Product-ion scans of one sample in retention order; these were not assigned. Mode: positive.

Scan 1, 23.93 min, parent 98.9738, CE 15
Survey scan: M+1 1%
53.8531:61 53.9323:37 54.1901:37 65.0438:100 65.2607:68 68.4865:63 84.0209:46

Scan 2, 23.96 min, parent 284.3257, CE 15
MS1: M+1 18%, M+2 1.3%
54.0031:3 55.9250:2 56.0077:2 59.9114:2 68.0621:3 75.9124:2 92.0574:2 94.0623:4 104.9180:2 112.9744:2 122.0145:3 126.0080:3 135.9312:3 136.8670:4 141.0025:2 159.0537:3 161.1529:2 168.9908:2 170.9389:2 174.9907:2 177.8886:2 180.9684:5 183.0383:5 214.2741:3 215.8519:2 218.9489:2 220.9226:3 230.0826:3 233.2765:2 238.7547:3 244.0717:3 248.9071:2 249.9702:4 266.2961:6 267.7228:4 284.3257:100

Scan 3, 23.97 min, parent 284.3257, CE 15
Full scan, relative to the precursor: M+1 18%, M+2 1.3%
62.0335:2 68.9776:1 79.9776:2 81.9798:2 103.0505:1 109.1111:2 147.0445:1 157.0946:1 190.9274:3 193.9007:1 202.1595:1 255.2933:1 273.1409:1 284.3252:100

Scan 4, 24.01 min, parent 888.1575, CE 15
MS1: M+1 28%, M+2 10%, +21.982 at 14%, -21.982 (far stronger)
81.0964:13 157.0341:13 171.1927:13 173.8035:12 196.8821:23 210.2486:19 221.2023:17 261.1197:16 269.1273:20 279.1105:32 312.0443:16 312.7609:14 330.0504:37 334.0208:22 359.1904:100 359.2004:22 360.1992:17 380.1724:13 381.1703:12 384.9868:24 433.7666:23 434.1927:13 461.1288:13 462.1411:17 479.1475:32 488.4774:12 647.0677:14 767.2345:14 789.8632:13 845.0868:14 866.1759:43 867.1708:20 871.2655:14 886.1545:14 888.1506:58 888.1639:66

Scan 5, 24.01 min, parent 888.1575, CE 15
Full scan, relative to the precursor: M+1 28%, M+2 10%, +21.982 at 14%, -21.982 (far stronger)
131.0317:12 156.0307:12 200.9298:18 243.1079:12 261.1174:11 269.1218:53 279.1025:13 279.1093:58 280.1042:14 314.9570:19 320.1000:24 330.0546:55 331.0527:28 334.0248:25 352.3943:11 359.1906:100 360.1687:12 360.1924:13 360.2001:24 379.1631:11 381.1567:12 429.0310:14 450.0109:47 451.0100:30 461.1404:75 465.1339:13 479.1502:35 481.1443:15 524.0588:12 534.8216:11 545.7788:16 623.2148:15 721.5121:13 727.5337:14 873.6578:12 888.1539:98

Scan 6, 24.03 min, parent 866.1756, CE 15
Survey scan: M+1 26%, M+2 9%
99.0537:2 99.0790:2 136.0590:6 142.0844:1 159.0565:7 257.1268:5 261.1211:7 262.1245:1 330.0507:2 341.0890:1 359.1927:100 360.1955:19 361.1833:2 361.1930:4 410.0174:2 428.0274:17 429.0301:1 866.1763:32

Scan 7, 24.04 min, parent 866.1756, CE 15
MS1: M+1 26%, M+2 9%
99.0556:2 99.0795:2 136.0592:10 159.0549:4 184.0950:2 243.1098:1 257.1259:3 261.1216:7 262.1270:2 330.0519:3 341.0861:1 359.1926:100 360.1953:14 361.1904:5 361.2046:1 410.0134:1 410.0196:2 428.0282:17 429.0279:3 866.1780:30

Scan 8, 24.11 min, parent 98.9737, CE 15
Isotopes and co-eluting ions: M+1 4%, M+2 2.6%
50.9428:73 52.0287:57 66.9791:56 80.0918:41 87.0359:92 90.0066:38 96.0198:70 96.8642:100

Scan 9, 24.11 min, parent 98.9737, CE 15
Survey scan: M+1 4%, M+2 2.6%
56.8680:51 62.6600:100 72.5570:43

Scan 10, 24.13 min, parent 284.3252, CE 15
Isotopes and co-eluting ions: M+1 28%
54.0259:1 58.9494:1 59.0073:1 60.9096:1 63.0056:2 69.0620:1 87.0649:1 92.0043:1 97.9080:2 108.0928:2 132.0026:1 145.1169:3 145.1289:6 154.0141:1 157.1909:1 158.8685:2 163.9767:1 164.1603:1 164.1785:1 170.9446:1 182.2144:1 190.9277:1 199.0167:1 199.9932:1 215.2117:4 220.9909:1 231.7461:2 236.0196:1 236.7286:1 252.8235:1 258.2035:1 258.2799:1 262.0743:1 272.7182:1 275.8867:2 284.3251:100

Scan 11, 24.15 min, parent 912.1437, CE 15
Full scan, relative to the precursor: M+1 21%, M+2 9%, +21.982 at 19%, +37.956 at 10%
99.0526:4 136.0568:9 136.0600:22 261.1210:5 262.1211:5 303.0920:5 329.1467:6 353.2882:5 360.6812:5 382.7734:6 395.6674:4 405.1613:100 406.1620:23 407.1542:9 410.0205:5 428.0254:22 448.0274:4 462.6828:5 522.0145:4 535.2855:8 535.7675:4 556.3113:5 601.5093:5 624.7032:5 651.0563:6 694.2955:6 737.7028:5 790.5710:4 807.6788:5 828.7199:8 848.2397:4 867.1805:8 867.1953:6 868.7504:7 906.7141:4 912.1447:55

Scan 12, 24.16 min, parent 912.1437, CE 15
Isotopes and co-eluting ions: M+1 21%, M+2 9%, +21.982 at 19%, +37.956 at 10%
136.0587:16 137.0614:4 159.0560:4 177.0654:5 234.2685:4 261.1187:5 269.1266:3 292.9702:5 303.0891:3 303.0979:5 303.1034:4 304.1010:5 305.0922:4 312.0464:3 330.0483:6 343.1579:8 360.1917:5 405.1605:100 406.1616:21 406.1700:18 407.1693:6 426.0375:4 428.0204:9 428.0287:11 451.9510:4 465.6750:8 582.7281:6 659.7926:3 712.7917:4 726.7249:3 741.9342:4 807.4977:6 808.1577:4 873.9407:5 912.1352:32 912.1541:26

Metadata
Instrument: Waters SYNAPT G2-S
